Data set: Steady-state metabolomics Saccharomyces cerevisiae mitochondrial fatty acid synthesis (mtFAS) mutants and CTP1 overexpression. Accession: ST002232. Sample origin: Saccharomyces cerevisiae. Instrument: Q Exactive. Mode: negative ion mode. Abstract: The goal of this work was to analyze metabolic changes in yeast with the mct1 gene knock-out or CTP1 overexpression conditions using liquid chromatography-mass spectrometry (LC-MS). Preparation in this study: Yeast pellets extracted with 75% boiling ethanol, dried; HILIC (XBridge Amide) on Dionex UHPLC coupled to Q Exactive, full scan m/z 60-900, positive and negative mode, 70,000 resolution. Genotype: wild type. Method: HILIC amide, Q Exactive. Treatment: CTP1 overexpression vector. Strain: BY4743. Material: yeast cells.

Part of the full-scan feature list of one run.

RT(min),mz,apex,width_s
1.98,173.118,4.8e6,2
1.98,358.993,4.0e6,1
1.98,135.046,3.4e6,2
1.98,339.132,3.2e6,7
1.99,585.344,4.2e6,2
2.00,310.099,1.1e7,3
2.00,82.041,6.7e6,1
2.00,395.244,6.4e6,3
2.00,441.338,5.5e6,4
2.00,287.223,1.3e7,2
2.00,89.007,9.7e6,3
2.00,169.124,9.1e6,3
2.00,228.034,8.0e6,2
2.00,300.025,6.9e6,1
2.00,301.023,5.4e6,1
2.00,234.001,4.5e6,2
2.00,241.181,3.4e6,3
2.00,285.244,3.4e6,2
2.00,121.030,3.3e6,2
2.00,150.056,3.2e6,5
2.00,87.999,3.0e6,2
2.00,209.155,3.0e6,2
2.02,82.030,6.0e6,4
2.02,82.041,5.6e6,2
2.05,313.239,4.3e6,4
2.05,479.161,3.6e6,3
2.06,243.197,5.5e6,2
2.07,108.057,5.0e6,3
2.07,81.046,4.6e6,1
2.08,136.052,1.1e7,1
2.08,82.041,8.6e6,1
2.08,150.067,8.5e6,1
2.08,96.057,7.7e6,1
2.08,82.030,7.6e6,1
2.08,107.038,3.6e6,2
2.08,807.504,1.1e7,2
2.08,315.254,9.8e6,3
2.08,174.056,7.6e6,4
2.08,457.333,6.7e6,1
2.08,753.457,5.4e6,3
2.08,805.488,4.4e6,2
2.08,714.509,4.1e6,1
2.08,433.307,3.6e6,1
2.08,779.472,3.3e6,2
2.08,751.441,3.2e6,3
2.08,835.535,3.1e6,2
2.08,285.207,3.1e6,4
2.10,225.008,7.0e6,4
2.10,723.410,4.2e6,3
2.11,186.079,1.2e7,3
2.11,164.083,8.2e6,3
2.11,200.094,7.5e6,3
2.11,225.090,6.5e6,3
2.11,96.057,6.1e6,3
2.11,82.030,5.9e6,3
2.11,82.041,5.7e6,3
2.11,176.083,5.6e6,3
2.11,237.090,5.3e6,3
2.11,81.046,5.1e6,3
2.11,111.057,4.8e6,3
2.11,167.062,4.7e6,2
2.11,135.068,4.5e6,3
2.11,211.074,4.4e6,3
2.11,239.105,4.1e6,3
2.11,188.094,4.1e6,3
2.11,162.079,4.0e6,3
2.11,147.057,3.8e6,7
2.11,188.083,3.8e6,3
2.11,227.105,3.6e6,3
2.11,243.100,3.2e6,3
2.11,252.100,3.1e6,2
2.11,223.074,3.1e6,3
2.13,506.325,1.3e7,2
2.13,771.530,1.1e7,2
2.13,788.545,9.2e6,2
2.13,686.477,5.5e6,2
2.13,480.311,3.4e6,2
2.14,522.284,1.1e7,2
2.14,774.529,7.7e6,2
2.17,82.041,4.2e6,3
2.19,580.362,1.3e7,3
2.19,563.347,1.2e7,3
2.19,566.347,1.1e7,3
2.19,494.253,9.7e6,3
2.19,122.036,8.4e6,4
2.19,597.305,6.4e6,2
2.19,82.030,5.9e6,3
2.19,496.269,5.7e6,3
2.19,464.278,4.8e6,3
2.19,137.036,4.5e6,1
2.19,125.036,4.4e6,1
2.19,98.025,4.1e6,5
2.19,178.062,3.8e6,6
2.19,152.047,3.6e6,1
2.19,151.052,3.0e6,3
2.22,82.041,4.5e6,2
2.22,144.046,3.2e6,2
2.23,340.140,3.6e6,2
2.24,150.068,1.4e7,7
2.24,121.041,8.6e6,18
2.24,82.030,7.8e6,6
2.24,452.280,7.7e6,2
2.24,135.057,7.1e6,8
2.24,174.067,6.5e6,17
2.24,97.041,6.4e6,17
2.24,81.046,5.8e6,4
2.24,215.094,4.0e6,14
2.24,147.057,3.8e6,13
2.24,166.062,3.8e6,5
2.24,180.078,3.3e6,11
2.24,94.030,3.3e6,8
2.24,190.062,3.2e6,17
2.25,343.140,8.7e6,2
2.25,590.277,5.7e6,2
2.25,407.220,4.2e6,2
2.25,554.310,3.0e6,2
2.26,343.140,9.1e6,1
2.26,81.046,4.5e6,3
2.26,144.045,4.4e6,1
2.26,274.076,3.4e6,1
2.26,299.140,3.4e6,1
2.26,277.122,3.3e6,1
2.26,357.156,3.2e6,1
2.29,572.292,4.1e6,2
2.29,569.274,8.0e6,3
2.30,343.140,6.2e6,4
2.30,134.895,1.1e7,1
2.30,333.111,3.8e6,3
2.32,554.337,3.7e6,1
2.32,273.089,3.6e6,4
2.32,424.247,3.1e6,3
2.34,146.073,1.3e7,16
2.34,189.078,1.0e7,18
2.34,82.041,7.1e6,4
2.34,81.046,5.6e6,4
2.34,242.105,3.9e6,5
2.35,133.060,3.7e6,14
2.36,203.094,5.9e6,20
2.36,165.078,3.4e6,11
2.37,119.062,5.7e6,15
2.37,214.110,3.7e6,7
2.37,257.116,3.3e6,8
2.37,162.068,1.3e7,17
2.37,82.030,8.8e6,6
2.37,108.057,7.2e6,9
2.37,138.068,6.6e6,9
2.37,158.073,6.2e6,14
2.37,81.046,6.2e6,2
2.37,218.105,3.1e6,8
2.38,120.021,7.4e6,9
2.38,129.046,3.6e6,8
2.39,123.057,1.2e7,17
2.39,269.116,3.2e6,8
2.40,552.331,1.2e7,1
2.40,478.294,1.2e7,1
2.40,535.316,1.1e7,1
2.40,538.315,8.6e6,1
2.40,451.266,3.7e6,1
2.40,197.083,5.4e6,7
2.40,213.078,4.4e6,8
2.40,240.089,4.2e6,6
2.40,226.110,3.7e6,7
2.40,263.105,3.5e6,3
2.40,230.068,3.5e6,7
2.40,280.095,3.4e6,4
2.40,244.084,3.1e6,3
2.42,196.063,1.4e7,6
2.42,158.047,1.4e7,3
2.42,183.068,1.4e7,7
2.42,173.047,1.4e7,8
2.42,156.057,1.3e7,8
2.42,89.015,1.3e7,9
2.42,182.047,1.3e7,4
2.42,173.083,1.3e7,8
2.42,177.078,1.3e7,8
2.42,147.032,1.2e7,8
2.42,119.025,1.2e7,8
2.42,202.074,1.1e7,6
2.42,149.047,1.1e7,7
2.42,161.047,1.1e7,8
2.42,143.037,1.1e7,5
2.42,160.052,1.1e7,18
2.42,214.074,1.1e7,6
2.42,174.079,9.8e6,6
2.42,82.041,9.8e6,6
2.42,96.057,9.7e6,6
2.42,170.047,9.2e6,5
2.42,162.079,9.2e6,4
2.42,239.105,8.7e6,6
2.42,142.041,8.6e6,9
2.42,95.025,8.4e6,14
2.42,228.089,8.2e6,7
2.42,216.089,8.2e6,8
2.42,188.058,8.1e6,7
2.42,199.074,7.7e6,4
2.42,82.030,7.6e6,3
2.42,135.068,7.4e6,5
2.42,181.052,7.3e6,3
2.42,200.058,7.0e6,7
2.42,160.063,6.9e6,3
2.42,110.036,6.4e6,10
2.42,117.021,6.3e6,8
2.42,164.047,6.1e6,9
2.42,190.074,6.0e6,7
2.42,104.026,6.0e6,5
2.42,205.073,5.9e6,8
2.42,201.090,5.9e6,5
2.42,226.074,5.4e6,7
2.42,241.084,5.3e6,6
2.42,134.073,5.0e6,9
2.42,195.068,4.6e6,6
2.42,197.058,4.6e6,3
2.42,191.094,4.6e6,14
2.42,150.031,4.5e6,9
2.42,191.058,4.4e6,8
2.42,250.085,4.3e6,2
2.42,144.044,4.2e6,7
2.42,186.042,4.1e6,5
2.42,117.046,3.9e6,17
2.42,119.037,3.8e6,6
2.42,235.074,3.8e6,5
2.42,170.073,3.7e6,8
2.42,154.041,3.6e6,2
2.42,174.042,3.6e6,7
2.42,162.031,3.4e6,6
2.42,79.030,3.4e6,17
2.42,176.058,3.3e6,8
2.42,173.058,3.3e6,3
2.42,198.042,3.1e6,7
2.42,102.010,3.1e6,6
2.42,110.073,3.1e6,5
2.42,77.015,3.1e6,5
2.42,237.090,1.5e7,3
2.42,210.079,1.4e7,7
2.42,252.100,1.3e7,2
2.42,211.074,1.3e7,3
2.42,200.094,1.3e7,7
2.42,185.083,1.2e7,8
2.42,169.052,1.1e7,7
2.42,161.084,1.1e7,8
2.42,187.063,1.1e7,8
2.42,212.094,1.1e7,7
2.42,223.074,1.0e7,3
2.42,238.085,8.0e6,2
2.42,201.078,7.7e6,14
2.42,188.094,7.6e6,6
2.42,227.105,7.3e6,5
2.42,187.074,7.2e6,3
2.42,224.094,7.1e6,5
2.42,148.063,7.1e6,3
2.42,158.036,7.0e6,8
2.42,115.031,7.0e6,9
2.42,251.105,6.7e6,4
2.42,266.116,6.6e6,3
2.42,264.100,6.2e6,4
2.42,199.063,5.8e6,8
2.42,249.090,5.7e6,3
2.42,229.084,5.6e6,5
2.42,243.100,5.5e6,6
2.42,212.058,5.4e6,4
2.42,185.047,5.4e6,7
2.42,134.060,5.3e6,4
2.42,279.111,5.3e6,2
2.42,204.089,5.3e6,8
2.42,255.100,5.3e6,6
2.42,146.047,5.2e6,4
2.42,222.079,4.6e6,6
2.42,305.127,4.6e6,2
2.42,253.085,4.5e6,4
2.42,291.111,4.4e6,2
2.42,278.116,4.4e6,4
2.42,208.063,4.3e6,4
2.42,276.100,4.3e6,3
2.42,230.105,4.1e6,9
2.42,176.047,4.1e6,10
2.42,240.100,4.1e6,3
2.42,254.116,4.0e6,1
2.42,282.111,4.0e6,3
2.42,267.100,4.0e6,6
2.42,241.121,3.8e6,2
2.42,293.127,3.7e6,3
2.42,226.085,3.7e6,3
2.42,227.069,3.7e6,4
2.42,262.085,3.6e6,1
2.42,238.074,3.6e6,3
2.42,135.020,3.6e6,5
2.42,176.094,3.5e6,5
2.42,253.121,3.4e6,6
2.42,294.111,3.4e6,4
2.42,277.096,3.4e6,2
2.42,268.095,3.4e6,4
2.42,280.132,3.3e6,2
2.42,215.105,3.2e6,6
2.42,239.069,3.2e6,4
2.42,332.138,3.2e6,1
2.42,203.058,3.2e6,8
2.42,236.094,3.0e6,3
2.43,94.041,3.2e6,7
2.43,159.032,7.8e6,9
2.43,111.020,4.9e6,5
2.43,106.045,9.4e6,2
2.43,108.021,5.7e6,7
2.43,99.020,5.4e6,6
2.43,135.032,4.7e6,6
2.43,123.020,3.9e6,7
2.43,97.005,3.5e6,3
2.44,538.315,5.6e6,2
2.45,106.046,4.3e6,3
2.47,93.021,4.9e6,1
2.47,94.005,3.0e6,1
2.48,450.263,9.5e6,3
2.48,535.316,6.5e6,1
2.48,478.294,4.8e6,2
2.48,571.289,3.1e6,1
2.48,255.233,3.5e6,4
2.49,116.929,1.3e7,3
2.49,87.009,7.2e6,3
2.49,107.026,7.0e6,1
2.49,93.021,4.6e6,1
2.49,108.021,3.6e6,1
2.49,189.042,3.5e6,1
2.49,138.031,3.4e6,1
2.49,118.005,4.3e6,2
2.50,271.228,3.4e6,4
2.50,333.111,3.0e6,2
2.50,85.004,6.6e6,3
2.53,106.038,3.2e6,2
2.54,109.041,1.2e7,3
2.54,82.041,6.2e6,2
2.54,255.233,5.3e6,1
2.54,150.068,5.0e6,4
2.54,253.217,4.0e6,1
2.54,271.228,3.6e6,1
2.55,200.094,1.0e7,2
2.55,210.079,8.9e6,2
2.55,173.083,8.5e6,2
2.55,252.100,7.9e6,2
2.55,237.090,7.9e6,2
2.55,450.263,7.7e6,2
2.55,174.079,7.3e6,2
2.55,227.105,6.7e6,2
2.55,212.094,6.7e6,2
2.55,239.105,6.5e6,2
2.55,188.094,6.0e6,2
2.55,266.116,5.7e6,2
2.55,535.316,5.1e6,2
2.55,199.074,4.7e6,2
2.55,552.331,4.2e6,2
2.55,240.101,4.0e6,2
2.55,278.116,3.9e6,2
2.55,134.073,3.6e6,3
2.55,243.100,3.5e6,2
2.55,197.083,3.2e6,2
2.55,538.315,3.1e6,2
2.55,226.110,3.1e6,2
2.55,226.074,5.2e6,2
2.55,251.105,5.1e6,2
2.55,201.078,4.4e6,2
2.55,255.100,3.8e6,2
2.55,253.085,3.7e6,2
2.55,214.110,3.6e6,2
2.55,215.105,3.3e6,2
2.56,478.294,3.5e6,3
2.58,274.076,8.9e6,1
2.58,134.895,8.2e6,1
2.58,143.108,3.9e6,2
2.58,230.086,3.6e6,2
2.58,159.068,1.3e7,2
2.58,96.961,1.2e7,3
2.58,87.009,6.5e6,2
2.58,82.041,4.8e6,1
2.58,107.038,4.0e6,2
2.58,184.044,3.2e6,3
2.58,134.048,3.0e6,4
2.59,156.057,3.6e6,1
2.60,90.010,1.4e7,1
2.61,83.025,8.8e6,1
2.63,134.036,1.4e7,1
2.63,132.057,1.4e7,1
2.63,116.929,1.3e7,1
2.63,122.036,1.2e7,1
2.63,186.079,1.2e7,1
2.63,159.068,1.2e7,1
2.63,133.052,1.1e7,1
2.63,92.026,1.1e7,1
2.63,297.134,1.0e7,1
2.63,96.961,9.8e6,1
2.63,213.090,8.9e6,1
2.63,198.079,8.1e6,1
2.63,148.052,7.8e6,1
2.63,184.063,7.4e6,1
2.63,158.047,7.3e6,1
2.63,196.063,7.2e6,1
2.63,173.047,7.1e6,1
2.63,163.063,7.0e6,1
2.63,144.057,6.9e6,1
2.63,175.063,6.5e6,1
2.63,136.052,6.5e6,1
2.63,161.047,6.2e6,1
2.63,211.074,6.1e6,1
